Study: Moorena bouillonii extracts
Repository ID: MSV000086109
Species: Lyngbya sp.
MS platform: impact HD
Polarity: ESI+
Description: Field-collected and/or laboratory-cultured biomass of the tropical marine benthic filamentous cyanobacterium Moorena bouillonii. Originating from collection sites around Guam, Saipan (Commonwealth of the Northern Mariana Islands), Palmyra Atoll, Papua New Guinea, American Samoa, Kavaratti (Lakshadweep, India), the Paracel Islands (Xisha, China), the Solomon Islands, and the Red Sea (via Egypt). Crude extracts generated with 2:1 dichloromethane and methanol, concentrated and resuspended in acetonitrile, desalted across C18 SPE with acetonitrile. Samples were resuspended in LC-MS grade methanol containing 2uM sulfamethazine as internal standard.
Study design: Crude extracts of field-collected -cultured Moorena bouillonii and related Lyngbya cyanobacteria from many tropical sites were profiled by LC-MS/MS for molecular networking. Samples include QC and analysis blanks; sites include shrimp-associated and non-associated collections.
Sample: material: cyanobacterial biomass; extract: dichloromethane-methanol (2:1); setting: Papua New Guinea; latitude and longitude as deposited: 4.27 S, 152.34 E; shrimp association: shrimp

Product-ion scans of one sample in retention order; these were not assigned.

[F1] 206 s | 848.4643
[
280.1048 <1>
444.1957 <2>
551.2621 <1>
597.2734 <2>
694.3260 <19>
695.3304 <7>
696.3322 <3>
846.4480 <5>
846.5606 <4>
848.4631 <100>
]

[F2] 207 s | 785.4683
[
444.1989 <11>
453.2072 <10>
569.2951 <9>
613.3166 <24>
637.3207 <32>
638.3228 <14>
693.3828 <15>
711.3939 <96>
712.3977 <37>
785.4676 <100>
]

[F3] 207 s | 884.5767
[
210.1324 <1>
320.1736 <1>
460.2745 <6>
461.2775 <2>
882.5593 <1>
884.5763 <100>
]

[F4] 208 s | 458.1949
[
120.0757 <26>
354.2113 <46>
368.2278 <15>
390.1896 <100>
391.1930 <22>
392.1870 <56>
404.2060 <34>
406.2031 <19>
426.1671 <17>
428.1645 <16>
]

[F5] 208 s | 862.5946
[
100.0831 <16>
210.1317 <100>
211.1350 <14>
355.2511 <54>
356.2539 <12>
407.2847 <23>
454.3232 <66>
455.3270 <19>
583.4054 <33>
584.4086 <12>
]

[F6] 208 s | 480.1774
[
372.2434 <9>
408.2214 <100>
409.2244 <21>
410.2184 <27>
411.2226 <3>
444.1986 <31>
445.2029 <7>
446.1968 <18>
447.2003 <2>
448.1952 <2>
]

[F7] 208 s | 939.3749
[
408.2216 <33>
409.2259 <8>
410.2194 <8>
444.1994 <100>
445.2023 <22>
446.1971 <55>
447.1991 <12>
480.1764 <28>
482.1743 <26>
884.5743 <15>
]

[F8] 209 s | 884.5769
[
210.1318 <1>
320.1741 <2>
447.2795 <1>
450.7673 <1>
460.2744 <7>
461.2777 <2>
478.2859 <1>
884.5767 <100>
]

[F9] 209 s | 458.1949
[
120.0756 <25>
354.2115 <44>
368.2279 <14>
390.1893 <100>
391.1926 <22>
392.1869 <57>
404.2056 <34>
406.2031 <19>
426.1667 <17>
428.1647 <18>
]

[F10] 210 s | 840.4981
[
156.0798 <44>
213.1428 <25>
270.1935 <31>
359.1344 <24>
397.2996 <100>
398.3031 <25>
444.1904 <69>
445.1936 <19>
571.2936 <41>
840.4974 <31>
]

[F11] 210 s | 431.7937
[
100.0830 <62>
107.0574 <14>
130.0612 <100>
149.0734 <18>
210.1314 <62>
220.1533 <23>
242.1602 <28>
327.2552 <12>
355.2505 <39>
429.3127 <12>
]

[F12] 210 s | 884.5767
[
210.1321 <1>
320.1738 <1>
460.2747 <6>
461.2782 <2>
884.5767 <100>
]

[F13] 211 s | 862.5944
[
100.0832 <16>
210.1318 <100>
211.1352 <13>
355.2513 <55>
356.2541 <12>
407.2845 <23>
454.3234 <65>
455.3267 <18>
583.4058 <32>
584.4089 <11>
]

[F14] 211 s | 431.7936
[
100.0832 <72>
107.0573 <17>
130.0612 <100>
149.0731 <17>
210.1317 <67>
220.1532 <30>
242.1605 <30>
327.2545 <16>
355.2512 <38>
429.3128 <17>
]

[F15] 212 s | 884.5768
[
210.1321 <1>
320.1732 <1>
447.2780 <1>
460.2749 <6>
461.2783 <2>
884.5768 <100>
]

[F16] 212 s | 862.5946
[
100.0832 <17>
210.1317 <100>
211.1351 <13>
355.2509 <54>
356.2541 <11>
407.2845 <22>
454.3232 <61>
455.3263 <16>
583.4058 <27>
584.4084 <10>
]

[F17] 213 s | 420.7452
[
100.0832 <100>
116.0439 <31>
121.0385 <20>
137.1085 <18>
182.0438 <45>
243.1561 <19>
270.1934 <21>
331.1382 <34>
359.1342 <22>
397.2996 <26>
]

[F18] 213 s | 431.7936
[
100.0830 <72>
130.0613 <100>
149.0741 <19>
210.1318 <63>
211.1356 <15>
220.1526 <31>
242.1601 <32>
355.2503 <36>
419.2827 <34>
429.3136 <69>
]

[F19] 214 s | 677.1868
[
86.0658 <20>
184.0229 <19>
195.0403 <100>
196.0432 <19>
198.0405 <49>
215.0670 <49>
217.0834 <42>
223.0373 <75>
439.1448 <13>
641.2204 <19>
]

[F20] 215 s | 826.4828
[
116.0439 <23>
270.1938 <46>
271.1971 <8>
331.1388 <12>
359.1348 <39>
360.1379 <9>
444.1910 <100>
445.1942 <27>
557.2782 <20>
826.4825 <13>
]

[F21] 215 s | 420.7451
[
100.0832 <100>
116.0439 <33>
121.0388 <21>
137.1085 <19>
182.0442 <46>
243.1559 <21>
270.1935 <22>
331.1381 <35>
359.1346 <23>
397.2997 <29>
]

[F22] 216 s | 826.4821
[
116.0439 <26>
270.1937 <46>
271.1971 <8>
331.1384 <14>
359.1346 <44>
360.1375 <10>
444.1907 <100>
445.1938 <28>
557.2778 <17>
826.4818 <12>
]

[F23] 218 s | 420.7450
[
100.0830 <100>
116.0440 <36>
121.0385 <19>
137.1083 <18>
182.0439 <51>
243.1559 <19>
270.1930 <22>
331.1382 <40>
359.1342 <21>
397.2993 <27>
]

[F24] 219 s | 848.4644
[
156.0801 <1>
210.1315 <1>
424.2543 <1>
551.2659 <1>
597.2734 <2>
694.3268 <19>
695.3304 <8>
696.3279 <2>
697.3282 <1>
848.4641 <100>
]

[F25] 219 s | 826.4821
[
116.0438 <29>
182.0439 <9>
270.1935 <50>
331.1382 <15>
359.1343 <47>
360.1374 <10>
444.1904 <100>
445.1938 <27>
557.2773 <16>
826.4809 <10>
]

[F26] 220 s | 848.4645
[
210.1315 <2>
376.2736 <1>
412.2555 <1>
424.2531 <2>
551.2659 <1>
597.2708 <2>
694.3262 <21>
695.3282 <7>
696.3309 <2>
848.4636 <100>
]

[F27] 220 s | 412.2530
[
116.0434 <3>
182.0439 <2>
376.2745 <100>
377.2775 <20>
378.2818 <3>
412.2530 <36>
]

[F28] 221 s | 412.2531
[
376.2748 <100>
377.2782 <19>
378.2794 <3>
412.2526 <47>
]

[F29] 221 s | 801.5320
[
376.2749 <81>
377.2783 <18>
378.2802 <2>
412.2530 <100>
413.2562 <23>
414.2508 <30>
415.2534 <5>
]

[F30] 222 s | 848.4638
[
210.1313 <17>
376.2739 <9>
412.2509 <8>
424.2529 <15>
425.2552 <3>
460.2312 <4>
622.4405 <6>
694.3260 <20>
695.3305 <10>
848.4635 <100>
]

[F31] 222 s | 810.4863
[
156.0796 <37>
213.1424 <22>
270.1934 <36>
329.1221 <26>
397.3000 <100>
398.3017 <26>
414.1787 <63>
415.1826 <20>
541.2825 <38>
810.4851 <21>
]

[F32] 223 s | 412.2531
[
376.2745 <100>
377.2778 <18>
378.2784 <3>
412.2528 <27>
]

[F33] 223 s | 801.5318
[
376.2748 <100>
377.2781 <23>
378.2809 <3>
412.2529 <57>
413.2563 <13>
414.2510 <17>
415.2542 <3>
]

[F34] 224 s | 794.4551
[
116.0437 <24>
414.1795 <30>
467.2689 <42>
495.2653 <95>
496.2693 <28>
566.3034 <30>
580.3205 <44>
581.3234 <21>
679.3895 <25>
794.4543 <100>
]

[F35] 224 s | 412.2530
[
352.2737 <4>
376.2754 <100>
377.2783 <20>
378.2780 <3>
412.2542 <13>
]

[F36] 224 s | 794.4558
[
116.0437 <24>
318.1788 <18>
414.1782 <28>
467.2687 <40>
495.2643 <90>
496.2664 <27>
566.3032 <34>
580.3207 <43>
679.3895 <21>
794.4537 <100>
]

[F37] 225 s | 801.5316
[
116.0441 <11>
270.1943 <11>
376.2740 <100>
377.2823 <34>
412.2510 <42>
414.2502 <15>
415.1830 <13>
416.1829 <13>
798.4668 <12>
799.4736 <24>
]

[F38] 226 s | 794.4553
[
116.0441 <39>
318.1801 <23>
414.1790 <44>
467.2691 <55>
495.2661 <89>
496.2671 <27>
566.3030 <46>
580.3201 <50>
679.3895 <25>
794.4548 <100>
]

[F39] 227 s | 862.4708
[
210.1303 <6>
355.2537 <2>
593.2751 <4>
708.3389 <5>
709.3495 <3>
803.4554 <4>
804.4654 <3>
860.4642 <4>
860.5732 <11>
862.4670 <100>
]

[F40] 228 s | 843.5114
[
156.0799 <26>
213.1419 <17>
270.1949 <23>
359.1357 <19>
397.2996 <54>
398.3028 <16>
444.1909 <38>
571.2979 <24>
769.4371 <34>
843.5114 <100>
]

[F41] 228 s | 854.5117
[
156.0797 <46>
213.1434 <20>
243.1551 <24>
270.1931 <33>
345.1566 <18>
373.1513 <37>
397.2999 <100>
398.3034 <23>
414.2156 <30>
458.2075 <19>
]

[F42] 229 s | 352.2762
[
69.0358 <19>
83.0541 <31>
97.0713 <14>
98.0310 <100>
107.0584 <18>
109.0737 <15>
111.0899 <22>
116.0436 <94>
121.0748 <18>
352.2757 <48>
]

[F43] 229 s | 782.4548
[
199.1260 <15>
467.2700 <47>
468.2714 <17>
495.2641 <100>
496.2687 <33>
580.3177 <65>
581.3220 <32>
584.3134 <35>
669.3691 <23>
782.4542 <99>
]

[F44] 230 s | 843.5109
[
156.0795 <14>
243.0689 <16>
270.1932 <14>
397.2999 <29>
413.2085 <14>
444.1892 <18>
453.2036 <16>
769.4398 <40>
770.4402 <21>
843.5107 <100>
]

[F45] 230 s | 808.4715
[
128.0816 <15>
156.0790 <28>
171.1285 <19>
199.1259 <100>
495.2634 <24>
566.3032 <14>
693.4078 <11>
805.4396 <31>
806.4417 <13>
808.4713 <34>
]

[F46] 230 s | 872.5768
[
156.0799 <7>
397.2993 <10>
410.2366 <49>
411.2408 <12>
412.2360 <15>
446.2147 <69>
447.2180 <21>
448.2127 <50>
449.2162 <10>
872.5757 <100>
]

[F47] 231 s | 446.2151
[
374.2589 <5>
410.2370 <100>
411.2403 <24>
412.2347 <31>
413.2364 <5>
446.2144 <15>
]

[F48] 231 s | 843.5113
[
243.0693 <16>
397.2992 <16>
413.2083 <12>
429.2039 <11>
444.1920 <13>
453.2033 <16>
503.2064 <13>
769.4367 <30>
770.4414 <12>
843.5107 <100>
]

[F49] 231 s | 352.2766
[
83.0537 <21>
97.0721 <14>
98.0312 <80>
107.0568 <14>
109.0737 <17>
111.0899 <17>
116.0438 <100>
123.0898 <11>
163.1247 <18>
352.2768 <70>
]

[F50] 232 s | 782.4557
[
318.1784 <19>
467.2690 <49>
468.2735 <25>
495.2650 <100>
496.2696 <31>
580.3190 <73>
581.3215 <28>
584.3163 <36>
669.3677 <28>
782.4537 <94>
]

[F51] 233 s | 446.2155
[
374.2588 <6>
410.2369 <100>
411.2408 <24>
412.2356 <31>
413.2367 <4>
446.2148 <13>
]

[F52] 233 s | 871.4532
[
374.2586 <2>
410.2374 <69>
411.2407 <15>
412.2349 <21>
413.2378 <4>
446.2151 <100>
447.2183 <23>
448.2124 <62>
449.2158 <14>
450.2107 <9>
]

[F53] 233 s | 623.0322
[
393.9633 <17>
413.9716 <11>
415.9676 <10>
455.9827 <14>
475.9904 <16>
477.9854 <29>
540.0042 <77>
541.0061 <9>
558.0145 <25>
623.0319 <100>
]

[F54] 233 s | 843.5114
[
243.0689 <17>
397.3004 <10>
413.2086 <12>
453.2060 <21>
503.2061 <11>
643.3298 <17>
741.4062 <21>
769.4370 <25>
770.4418 <11>
843.5109 <100>
]

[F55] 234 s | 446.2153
[
374.2595 <7>
410.2370 <100>
411.2400 <24>
412.2347 <32>
413.2371 <4>
446.2149 <14>
]

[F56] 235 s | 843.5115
[
243.0691 <14>
424.2332 <13>
453.2067 <17>
643.3298 <22>
667.3315 <12>
741.4050 <43>
742.4086 <16>
769.4369 <30>
770.4391 <13>
843.5107 <100>
]

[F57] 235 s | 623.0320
[
331.9449 <10>
393.9645 <18>
413.9704 <11>
415.9664 <11>
455.9825 <14>
475.9903 <17>
477.9853 <31>
540.0044 <82>
558.0157 <26>
623.0322 <100>
]

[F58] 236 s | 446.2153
[
374.2590 <7>
410.2370 <100>
411.2406 <20>
412.2349 <30>
413.2383 <4>
443.3285 <5>
444.3326 <2>
446.2151 <13>
]

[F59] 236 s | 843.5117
[
243.0696 <13>
453.2054 <16>
643.3303 <16>
667.3314 <30>
668.3345 <12>
741.4052 <54>
742.4099 <24>
769.4375 <35>
770.4407 <16>
843.5112 <100>
]

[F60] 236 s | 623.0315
[
393.9645 <17>
413.9710 <10>
415.9663 <10>
455.9836 <16>
475.9904 <20>
477.9857 <32>
540.0044 <83>
558.0156 <27>
620.4434 <11>
623.0320 <100>
]
